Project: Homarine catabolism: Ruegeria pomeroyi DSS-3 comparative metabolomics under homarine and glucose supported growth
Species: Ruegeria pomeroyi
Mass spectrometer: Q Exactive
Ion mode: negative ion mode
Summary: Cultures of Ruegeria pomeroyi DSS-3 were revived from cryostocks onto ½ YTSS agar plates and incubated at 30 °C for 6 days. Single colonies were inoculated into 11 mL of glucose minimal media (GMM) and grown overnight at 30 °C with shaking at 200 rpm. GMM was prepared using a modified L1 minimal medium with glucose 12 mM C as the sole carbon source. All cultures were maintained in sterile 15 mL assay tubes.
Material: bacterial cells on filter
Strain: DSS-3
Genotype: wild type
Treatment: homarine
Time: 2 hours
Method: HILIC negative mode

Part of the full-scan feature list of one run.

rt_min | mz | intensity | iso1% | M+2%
24.10 | 146.071 | 1.9e5 | - | -
24.10 | 244.084 | 1.5e5 | - | -
24.10 | 131.045 | 1.3e5 | - | -
24.10 | 234.099 | 1.1e5 | - | -
24.10 | 115.029 | 1.0e5 | - | -
24.12 | 247.084 | 9.6e4 | - | -
24.12 | 201.041 | 8.0e4 | - | -
24.12 | 214.082 | 7.3e4 | - | -
24.12 | 126.055 | 5.6e4 | - | -
24.13 | 262.095 | 1.2e5 | - | -
24.13 | 156.908 | 7.6e4 | - | -
24.13 | 114.055 | 7.3e4 | - | -
24.13 | 94.012 | 6.6e4 | - | -
24.13 | 226.047 | 5.7e4 | - | -
24.15 | 201.078 | 2.3e5 | - | -
24.15 | 189.041 | 2.2e5 | - | -
24.15 | 93.028 | 1.7e5 | - | -
24.15 | 61.017 | 1.5e5 | - | -
24.15 | 193.036 | 9.8e4 | - | -
24.15 | 84.044 | 8.7e4 | - | -
24.15 | 163.070 | 6.2e4 | - | -
24.16 | 147.030 | 2.9e5 | - | -
24.16 | 190.062 | 2.5e5 | - | -
24.16 | 221.068 | 2.5e5 | - | -
24.16 | 217.073 | 2.3e5 | - | -
24.16 | 192.077 | 1.8e5 | - | -
24.16 | 157.061 | 1.7e5 | - | -
24.16 | 93.045 | 1.5e5 | - | -
24.16 | 161.035 | 1.2e5 | - | -
24.16 | 120.027 | 1.1e5 | - | -
24.16 | 61.998 | 1.0e5 | - | -
24.16 | 146.046 | 7.9e4 | - | -
24.16 | 63.999 | 6.8e4 | - | -
24.16 | 123.910 | 6.6e4 | - | -
24.16 | 154.033 | 5.9e4 | - | -
24.16 | 158.071 | 5.3e4 | - | -
24.18 | 158.035 | 2.7e5 | - | -
24.18 | 153.066 | 1.7e5 | - | -
24.18 | 93.019 | 1.1e5 | - | -
24.18 | 156.030 | 7.3e4 | - | -
24.18 | 186.067 | 6.9e4 | - | -
24.19 | 129.055 | 1.5e5 | - | -
24.19 | 113.023 | 9.0e4 | - | -
24.19 | 115.998 | 7.9e4 | - | -
24.23 | 73.028 | 2.4e5 | - | -
24.23 | 143.070 | 8.8e4 | - | -
24.23 | 124.027 | 7.9e4 | - | -
24.24 | 108.044 | 1.5e5 | - | -
24.24 | 204.089 | 1.3e5 | - | -
24.26 | 203.057 | 3.1e5 | - | -
24.26 | 165.030 | 2.3e5 | - | -
24.26 | 160.062 | 1.8e5 | - | -
24.26 | 92.013 | 1.7e5 | - | -
24.26 | 183.041 | 1.5e5 | - | -
24.26 | 61.002 | 1.5e5 | - | -
24.26 | 188.046 | 1.4e5 | - | -
24.26 | 140.054 | 1.4e5 | - | -
24.26 | 122.043 | 1.4e5 | - | -
24.26 | 236.079 | 1.3e5 | - | -
24.26 | 248.079 | 1.2e5 | - | -
24.26 | 165.049 | 1.1e5 | - | -
24.26 | 124.022 | 1.1e5 | - | -
24.26 | 169.072 | 6.7e4 | - | -
24.27 | 107.037 | 1.1e5 | - | -
24.29 | 152.034 | 8.3e4 | - | -
24.29 | 79.016 | 7.0e4 | - | -
24.29 | 157.086 | 5.7e4 | - | -
24.31 | 121.028 | 1.5e5 | - | -
24.31 | 136.998 | 6.9e4 | - | -
24.32 | 196.072 | 2.0e5 | - | -
24.32 | 204.052 | 1.3e5 | - | -
24.32 | 185.046 | 1.3e5 | - | -
24.32 | 155.057 | 8.9e4 | - | -
24.32 | 234.063 | 8.6e4 | - | -
24.34 | 194.057 | 3.6e5 | - | -
24.34 | 132.019 | 3.5e5 | - | -
24.34 | 151.062 | 3.3e5 | - | -
24.34 | 117.020 | 2.9e5 | - | -
24.34 | 123.030 | 2.7e5 | - | -
24.34 | 209.068 | 2.6e5 | - | -
24.34 | 159.030 | 2.6e5 | - | -
24.34 | 79.029 | 2.5e5 | - | -
24.34 | 192.041 | 2.3e5 | - | -
24.34 | 140.034 | 2.2e5 | - | -
24.34 | 181.072 | 2.0e5 | - | -
24.34 | 141.066 | 1.8e5 | - | -
24.34 | 233.068 | 1.7e5 | - | -
24.34 | 210.052 | 1.7e5 | - | -
24.34 | 163.025 | 1.6e5 | - | -
24.34 | 199.062 | 1.6e5 | - | -
24.34 | 80.013 | 1.6e5 | - | -
24.34 | 174.030 | 1.3e5 | - | -
24.34 | 219.052 | 1.3e5 | - | -
24.34 | 144.019 | 1.3e5 | - | -
24.34 | 175.025 | 1.3e5 | - | -
24.34 | 61.009 | 1.1e5 | - | -
24.34 | 250.095 | 1.1e5 | - | -
24.34 | 143.035 | 1.0e5 | - | -
24.34 | 70.029 | 9.3e4 | - | -
24.34 | 200.067 | 9.2e4 | - | -
24.34 | 259.095 | 8.9e4 | - | -
24.34 | 73.039 | 8.7e4 | - | -
24.34 | 247.084 | 8.7e4 | - | -
24.34 | 156.056 | 8.5e4 | - | -
24.34 | 267.074 | 8.0e4 | - | -
24.34 | 197.056 | 8.0e4 | - | -
24.34 | 106.004 | 7.6e4 | - | -
24.34 | 158.056 | 6.8e4 | - | -
24.35 | 116.034 | 3.8e5 | - | -
24.35 | 135.055 | 3.8e5 | - | -
24.35 | 156.041 | 3.5e5 | - | -
24.35 | 115.075 | 2.8e5 | - | -
24.35 | 112.014 | 2.6e5 | - | -
24.35 | 188.057 | 2.2e5 | - | -
24.35 | 159.040 | 2.1e5 | - | -
24.35 | 142.061 | 1.9e5 | - | -
24.35 | 119.035 | 1.8e5 | - | -
24.35 | 151.014 | 1.8e5 | - | -
24.35 | 169.061 | 1.7e5 | - | -
24.35 | 172.051 | 1.7e5 | - | -
24.35 | 230.068 | 1.6e5 | - | -
24.35 | 225.063 | 1.5e5 | - | -
24.35 | 237.063 | 1.4e5 | - | -
24.35 | 104.034 | 1.4e5 | - | -
24.35 | 148.014 | 1.3e5 | - | -
24.35 | 80.024 | 1.3e5 | - | -
24.35 | 147.055 | 1.3e5 | - | -
24.35 | 193.036 | 1.3e5 | - | -
24.35 | 179.046 | 1.2e5 | - | -
24.35 | 224.067 | 1.2e5 | - | -
24.35 | 155.009 | 1.1e5 | - | -
24.35 | 119.060 | 9.7e4 | - | -
24.35 | 63.999 | 6.4e4 | - | -
24.37 | 130.014 | 2.6e5 | - | -
24.37 | 178.073 | 1.2e5 | - | -
24.37 | 214.082 | 1.1e5 | - | -
24.37 | 253.094 | 7.7e4 | - | -
24.37 | 222.063 | 6.8e4 | - | -
24.39 | 180.077 | 2.4e5 | - | -
24.39 | 90.018 | 1.7e5 | - | -
24.39 | 107.060 | 1.0e5 | - | -
24.39 | 204.077 | 8.7e4 | - | -
24.40 | 226.047 | 6.4e4 | - | -
24.40 | 119.048 | 6.0e4 | - | -
24.42 | 115.039 | 2.3e5 | - | -
24.42 | 260.079 | 1.0e5 | - | -
24.42 | 264.074 | 8.6e4 | - | -
24.42 | 121.014 | 8.2e4 | - | -
24.42 | 252.074 | 7.4e4 | - | -
24.42 | 194.093 | 6.2e4 | - | -
24.42 | 202.062 | 6.1e4 | - | -
24.44 | 121.028 | 1.3e5 | - | -
24.44 | 185.056 | 1.3e5 | - | -
24.44 | 204.041 | 1.0e5 | - | -
24.44 | 198.078 | 1.0e5 | - | -
24.44 | 127.998 | 9.2e4 | - | -
24.44 | 192.052 | 8.0e4 | - | -
24.44 | 210.088 | 6.6e4 | - | -
24.45 | 139.062 | 1.2e5 | - | -
24.45 | 77.013 | 1.0e5 | - | -
24.45 | 163.070 | 7.2e4 | - | -
24.47 | 249.063 | 8.9e4 | - | -
24.48 | 181.061 | 1.3e5 | - | -
24.48 | 216.052 | 1.0e5 | - | -
24.48 | 83.993 | 9.6e4 | - | -
24.48 | 140.009 | 8.4e4 | - | -
24.48 | 161.082 | 7.7e4 | - | -
24.48 | 103.039 | 7.5e4 | - | -
24.48 | 317.101 | 6.6e4 | - | -
24.48 | 198.088 | 5.9e4 | - | -
24.50 | 184.072 | 1.6e5 | - | -
24.50 | 67.001 | 1.2e5 | - | -
24.50 | 102.988 | 1.1e5 | - | -
24.50 | 126.066 | 1.1e5 | - | -
24.50 | 61.009 | 9.2e4 | - | -
24.50 | 64.005 | 8.7e4 | - | -
24.50 | 121.028 | 8.2e4 | - | -
24.50 | 181.025 | 6.8e4 | - | -
24.50 | 141.041 | 6.5e4 | - | -
24.51 | 89.013 | 3.2e5 | - | -
24.51 | 151.025 | 1.8e5 | - | -
24.51 | 242.068 | 1.1e5 | - | -
24.51 | 108.008 | 1.0e5 | - | -
24.51 | 125.046 | 8.8e4 | - | -
24.51 | 82.048 | 7.3e4 | - | -
24.51 | 279.074 | 6.9e4 | - | -
24.51 | 143.070 | 6.2e4 | - | -
24.51 | 121.023 | 5.6e4 | - | -
24.53 | 61.115 | 2.2e5 | - | -
24.53 | 168.077 | 1.8e5 | - | -
24.53 | 117.029 | 1.5e5 | - | -
24.53 | 230.105 | 7.7e4 | - | -
24.55 | 125.054 | 8.6e4 | - | -
24.56 | 218.068 | 2.0e5 | - | -
24.56 | 186.051 | 1.7e5 | - | -
24.58 | 121.028 | 1.4e5 | - | -
24.58 | 115.998 | 6.0e4 | - | -
24.59 | 197.056 | 6.8e4 | - | -
24.61 | 151.070 | 1.0e5 | - | -
24.62 | 118.050 | 5.2e4 | - | -
24.64 | 115.050 | 2.7e5 | - | -
24.64 | 158.056 | 8.1e4 | - | -
24.64 | 131.009 | 6.3e4 | - | -
24.64 | 294.084 | 5.6e4 | - | -
24.65 | 138.019 | 2.2e5 | - | -
24.65 | 88.039 | 1.3e5 | - | -
24.65 | 106.016 | 1.2e5 | - | -
24.65 | 211.083 | 9.7e4 | - | -
24.65 | 274.095 | 8.3e4 | - | -
24.65 | 241.084 | 6.3e4 | - | -
24.65 | 146.054 | 6.1e4 | - | -
24.65 | 152.009 | 5.9e4 | - | -
24.67 | 61.001 | 2.9e5 | - | -
24.67 | 206.057 | 1.6e5 | - | -
24.67 | 251.079 | 1.0e5 | - | -
24.67 | 140.054 | 8.3e4 | - | -
24.67 | 155.057 | 7.2e4 | - | -
24.68 | 129.091 | 1.5e5 | - | -
24.68 | 121.028 | 1.2e5 | - | -
24.68 | 246.100 | 9.4e4 | - | -
24.68 | 120.027 | 9.1e4 | - | -
24.68 | 202.062 | 7.9e4 | - | -
24.68 | 172.970 | 7.6e4 | - | -
24.68 | 151.038 | 7.2e4 | - | -
24.68 | 280.906 | 6.5e4 | - | -
24.68 | 122.071 | 6.2e4 | - | -
24.68 | 246.063 | 5.6e4 | - | -
24.68 | 295.069 | 4.9e4 | - | -
24.70 | 89.023 | 2.2e5 | - | -
24.70 | 169.051 | 7.5e4 | - | -
24.70 | 120.032 | 7.3e4 | - | -
24.70 | 297.084 | 7.1e4 | - | -
24.70 | 152.054 | 7.0e4 | - | -
24.70 | 195.041 | 7.0e4 | - | -
24.70 | 110.037 | 6.7e4 | - | -
24.72 | 117.018 | 2.2e5 | - | -
24.72 | 178.025 | 1.6e5 | - | -
24.72 | 106.016 | 1.2e5 | - | -
24.72 | 155.009 | 8.7e4 | - | -
24.72 | 176.082 | 7.8e4 | - | -
24.72 | 245.079 | 6.3e4 | - | -
24.72 | 123.912 | 5.3e4 | - | -
24.73 | 176.065 | 9.3e4 | - | -
24.73 | 114.055 | 8.6e4 | - | -
24.75 | 177.041 | 3.6e5 | - | -
24.75 | 102.055 | 1.7e5 | - | -
24.75 | 264.074 | 8.5e4 | - | -
24.75 | 259.095 | 7.7e4 | - | -
24.75 | 250.095 | 7.7e4 | - | -
24.75 | 240.063 | 6.9e4 | - | -
24.75 | 223.047 | 6.8e4 | - | -
24.76 | 167.045 | 3.7e5 | - | -
24.76 | 104.024 | 3.0e5 | - | -
24.76 | 167.057 | 2.6e5 | - | -
24.76 | 112.051 | 1.9e5 | - | -
24.76 | 109.014 | 1.8e5 | - | -
24.76 | 173.056 | 1.0e5 | - | -
24.76 | 276.074 | 8.7e4 | - | -
24.76 | 61.988 | 7.6e4 | - | -
24.76 | 172.976 | 7.4e4 | - | -
24.76 | 228.062 | 7.1e4 | - | -
24.76 | 121.059 | 7.1e4 | - | -
24.76 | 152.034 | 7.0e4 | - | -
24.76 | 211.047 | 6.6e4 | - | -
24.76 | 82.048 | 6.5e4 | - | -
24.76 | 63.999 | 5.9e4 | - | -
24.78 | 96.019 | 3.4e5 | - | -
24.78 | 85.028 | 1.8e5 | - | -
24.78 | 223.083 | 1.8e5 | - | -
24.78 | 215.057 | 1.6e5 | - | -
24.78 | 96.044 | 1.3e5 | - | -
24.78 | 125.071 | 1.2e5 | - | -
24.78 | 115.003 | 1.0e5 | - | -
24.78 | 130.050 | 8.9e4 | - | -
24.78 | 231.089 | 8.1e4 | - | -
24.79 | 227.078 | 7.6e4 | - | -
24.79 | 162.041 | 7.6e4 | - | -
24.79 | 137.071 | 7.3e4 | - | -
24.81 | 122.024 | 2.2e5 | - | -
24.81 | 208.072 | 1.7e5 | - | -
24.81 | 96.027 | 1.5e5 | - | -
24.81 | 61.017 | 1.1e5 | - | -
24.81 | 165.066 | 1.0e5 | - | -
24.82 | 101.023 | 3.2e5 | - | -
24.82 | 123.030 | 2.6e5 | - | -
24.82 | 195.052 | 2.3e5 | - | -
24.82 | 124.039 | 2.0e5 | - | -
24.82 | 106.016 | 1.9e5 | - | -
24.82 | 176.057 | 1.8e5 | - | -
24.82 | 131.045 | 1.6e5 | - | -
24.82 | 197.068 | 1.5e5 | - | -
24.82 | 136.039 | 1.1e5 | - | -
24.82 | 124.022 | 9.8e4 | - | -
24.82 | 201.041 | 9.1e4 | - | -
24.82 | 61.015 | 8.9e4 | - | -
24.82 | 246.100 | 8.9e4 | - | -
24.82 | 144.041 | 8.8e4 | - | -
24.82 | 253.058 | 8.4e4 | - | -
24.82 | 258.100 | 7.8e4 | - | -
24.82 | 236.068 | 7.7e4 | - | -
24.82 | 249.063 | 7.6e4 | - | -
24.82 | 170.046 | 7.1e4 | - | -
24.82 | 216.052 | 6.8e4 | - | -
24.82 | 122.071 | 6.1e4 | - | -
24.82 | 252.074 | 6.0e4 | - | -
24.82 | 111.029 | 5.8e4 | - | -
24.82 | 145.040 | 5.4e4 | - | -
24.84 | 153.049 | 1.4e5 | - | -
24.84 | 124.027 | 8.9e4 | - | -
24.84 | 167.065 | 7.2e4 | - | -
24.84 | 204.041 | 5.8e4 | - | -
24.84 | 154.050 | 5.5e4 | - | -
24.84 | 105.032 | 5.1e4 | - | -
24.85 | 156.056 | 8.6e4 | - | -
24.87 | 99.027 | 2.4e5 | - | -
24.87 | 267.074 | 8.6e4 | - | -
24.87 | 247.084 | 8.5e4 | - | -
24.87 | 213.063 | 8.1e4 | - | -
24.87 | 204.077 | 6.5e4 | - | -
24.88 | 180.958 | 9.0e4 | - | -
24.88 | 141.049 | 8.1e4 | - | -
24.88 | 94.012 | 7.7e4 | - | -
24.88 | 306.085 | 6.3e4 | - | -
24.90 | 144.029 | 2.7e5 | - | -
24.90 | 166.054 | 8.2e4 | - | -
24.90 | 194.068 | 8.1e4 | - | -
24.90 | 162.050 | 8.0e4 | - | -
24.90 | 264.074 | 6.8e4 | - | -
24.90 | 169.051 | 6.8e4 | - | -
24.90 | 156.029 | 6.1e4 | - | -
24.91 | 123.038 | 2.4e5 | - | -
24.91 | 114.038 | 1.3e5 | - | -
24.91 | 113.023 | 1.2e5 | - | -
24.91 | 260.079 | 1.1e5 | - | -
24.91 | 61.998 | 1.1e5 | - | -
24.91 | 127.998 | 9.3e4 | - | -
24.91 | 179.065 | 9.0e4 | - | -
24.91 | 230.104 | 8.1e4 | - | -
24.91 | 152.054 | 7.2e4 | - | -
24.91 | 115.022 | 7.1e4 | - | -
24.91 | 156.908 | 6.5e4 | - | -
24.91 | 222.052 | 6.0e4 | - | -
24.93 | 76.990 | 1.4e5 | - | -
24.93 | 84.021 | 1.0e5 | - | -
